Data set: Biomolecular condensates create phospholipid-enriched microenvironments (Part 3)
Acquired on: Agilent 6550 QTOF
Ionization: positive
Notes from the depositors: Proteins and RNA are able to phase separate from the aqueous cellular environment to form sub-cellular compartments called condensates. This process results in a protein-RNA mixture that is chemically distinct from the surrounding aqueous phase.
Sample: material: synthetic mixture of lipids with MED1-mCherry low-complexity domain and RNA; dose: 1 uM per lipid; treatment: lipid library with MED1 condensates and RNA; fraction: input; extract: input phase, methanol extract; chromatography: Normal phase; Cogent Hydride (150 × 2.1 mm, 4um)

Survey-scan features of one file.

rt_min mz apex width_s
9.64 473.265 3.9e4 42
9.64 149.023 1.6e4 37
9.64 346.019 1.4e4 5
9.65 260.166 1.7e4 37
9.65 270.315 1.5e4 6
9.67 351.155 3.9e4 8
9.67 208.170 1.6e4 33
9.67 721.507 1.4e4 33
9.69 306.130 2.9e4 29
9.69 312.326 2.3e4 11
9.69 367.223 1.2e4 6
9.69 828.516 1.1e4 7
9.70 317.056 1.6e4 9
9.70 369.311 1.5e4 8
9.70 474.268 1.2e4 10
9.72 138.091 2.6e4 39
9.72 342.335 1.8e4 6
9.72 371.289 1.3e4 8
9.72 209.155 1.3e4 8
9.72 242.284 1.3e4 5
9.72 313.247 1.3e4 6
9.72 60.062 1.2e4 6
9.72 385.306 1.2e4 8
9.72 121.051 1.0e4 6
9.72 291.266 9.6e3 5
9.73 284.295 2.1e4 18
9.73 199.169 1.1e4 28
9.73 299.233 1.0e4 5
9.75 355.296 1.3e4 10
9.82 159.076 3.3e4 14
9.82 186.087 1.5e4 10
9.84 246.109 2.7e4 12
9.84 247.093 2.6e4 13
9.84 370.091 1.9e4 13
9.87 234.109 3.5e4 15
9.87 275.135 2.5e4 10
9.90 258.279 3.3e4 13
9.90 430.389 2.4e4 10
9.92 244.206 4.2e4 17
9.92 637.134 3.2e4 10
9.92 689.065 1.3e4 4
9.92 256.263 1.2e4 13
9.92 651.141 1.2e4 6
9.92 428.373 1.2e4 9
9.92 561.111 1.1e4 4
9.93 371.289 1.4e4 20
9.93 360.035 1.3e4 6
9.93 638.129 1.2e4 4
9.93 562.097 1.2e4 5
9.95 379.182 3.0e4 37
9.95 653.124 1.6e4 6
9.95 399.322 1.1e4 16
9.95 385.261 1.1e4 17
9.95 165.113 1.0e4 8
9.95 281.295 1.0e4 5
9.95 286.273 9.5e3 6
9.95 397.341 8.5e3 6
9.97 209.191 1.7e4 36
9.97 355.296 1.3e4 18
9.97 385.306 1.2e4 18
9.97 652.130 1.0e4 6
9.98 199.107 1.5e4 10
9.98 369.311 1.4e4 19
9.98 254.175 1.4e4 15
9.98 291.012 1.4e4 8
9.98 383.327 1.3e4 19
9.98 209.154 1.3e4 18
9.98 313.248 1.2e4 18
9.98 249.221 1.2e4 20
9.98 224.209 1.1e4 18
9.98 301.212 9.9e3 12
9.98 233.190 9.6e3 8
9.98 413.337 9.4e3 17
9.98 186.092 8.1e3 4
10.00 169.097 3.9e4 11
10.00 461.359 3.1e4 41
10.00 191.103 2.3e4 24
10.00 209.118 1.9e4 39
10.00 343.259 1.4e4 32
10.00 244.263 1.2e4 7
10.00 474.268 1.2e4 18
10.00 313.242 1.1e4 15
10.00 269.247 1.0e4 17
10.00 161.096 1.0e4 17
10.00 285.216 9.6e3 18
10.00 278.184 9.3e3 9
10.02 402.358 2.3e4 11
10.02 228.232 2.3e4 13
10.02 371.254 2.1e4 38
10.02 224.128 1.7e4 35
10.02 411.286 1.6e4 36
10.02 215.103 1.5e4 9
10.02 252.240 1.3e4 31
10.02 327.265 1.2e4 18
10.02 341.281 1.2e4 18
10.02 331.100 1.2e4 13
10.02 715.489 1.1e4 17
10.02 427.282 9.7e3 18
10.02 234.187 9.4e3 14
10.02 258.242 9.1e3 11
10.03 283.202 2.8e4 39
10.03 302.197 2.5e4 44
10.03 219.138 2.0e4 38
10.03 124.076 1.8e4 13
10.03 400.375 1.6e4 9
10.03 120.065 1.6e4 8
10.03 367.222 1.3e4 18
10.03 357.274 1.3e4 20
10.03 241.216 1.2e4 20
10.03 315.229 1.2e4 15
10.03 185.153 9.4e3 17
10.05 326.204 2.9e4 63
10.05 312.190 2.7e4 46
10.05 343.224 1.6e4 32
10.05 302.305 1.1e4 8
10.05 301.217 9.8e3 8
10.05 312.225 8.9e3 13
10.05 371.317 8.7e3 12
10.07 214.180 3.1e4 11
10.07 226.152 2.8e4 42
10.07 185.056 1.9e4 10
10.07 317.056 1.5e4 17
10.07 213.185 1.5e4 33
10.07 349.017 9.9e3 14
10.07 255.232 9.5e3 18
10.07 346.309 8.9e3 6
10.07 420.332 8.6e3 16
10.08 291.130 2.0e4 10
10.08 238.116 1.6e4 37
10.08 235.169 1.5e4 36
10.08 202.216 1.3e4 9
10.08 121.051 1.0e4 18
10.08 323.269 1.0e4 6
10.08 342.015 9.3e3 12
10.10 340.393 2.6e4 11
10.10 137.096 2.1e4 10
10.10 197.153 1.8e4 36
10.10 195.185 1.8e4 11
10.10 193.159 1.1e4 8
10.10 219.099 1.1e4 9
10.10 299.232 1.1e4 18
10.12 222.116 2.1e4 38
10.12 226.179 1.9e4 10
10.12 227.200 1.3e4 30
10.12 291.266 1.0e4 18
10.12 399.249 9.4e3 16
10.13 242.284 3.3e4 12
10.13 257.933 2.4e4 15
10.13 200.200 1.1e4 4
10.15 372.345 1.4e4 7
10.15 319.167 1.0e4 8
10.15 922.010 1.0e4 18
10.16 316.083 2.5e4 12
10.18 181.169 2.0e4 8
10.18 496.340 1.6e4 7
10.18 482.307 1.5e4 6
10.20 309.253 2.1e4 7
10.21 139.087 3.6e4 10
10.21 312.362 1.6e4 6
10.23 825.088 1.8e4 7
10.25 212.118 2.7e4 7
10.25 309.215 2.0e4 7
10.25 282.208 1.8e4 9
10.28 143.081 3.2e4 21
10.31 316.076 3.9e4 14
10.31 921.221 3.4e4 6
10.31 317.067 2.9e4 6
10.33 167.154 1.8e4 11
10.38 170.092 3.1e4 13
10.38 141.065 2.2e4 11
10.43 153.138 2.7e4 6
10.43 280.206 2.2e4 7
10.43 504.320 1.8e4 4
10.45 352.232 2.5e4 8
10.45 302.197 1.6e4 4
10.46 185.165 3.6e4 7
10.46 222.149 2.9e4 7
10.46 125.107 2.4e4 4
10.46 385.091 1.7e4 5
10.48 138.091 4.0e4 8
10.48 222.115 2.5e4 6
10.50 233.113 2.1e4 20
10.51 139.123 2.9e4 7
10.58 299.107 4.1e4 6
10.58 1283.210 3.6e4 7
10.68 365.167 4.0e4 6
10.70 937.208 2.9e4 4
10.84 371.076 3.0e4 11
10.96 217.082 2.7e4 5
10.99 202.180 3.5e4 10
10.99 201.087 2.5e4 26
10.99 548.347 1.7e4 6
11.09 310.260 1.6e4 6
11.12 119.089 1.7e4 31
11.16 570.360 3.0e4 15
11.19 279.206 1.9e4 20
11.21 202.083 1.4e4 5
11.22 176.139 2.3e4 39
11.24 473.265 1.8e4 151
11.26 178.104 2.5e4 8
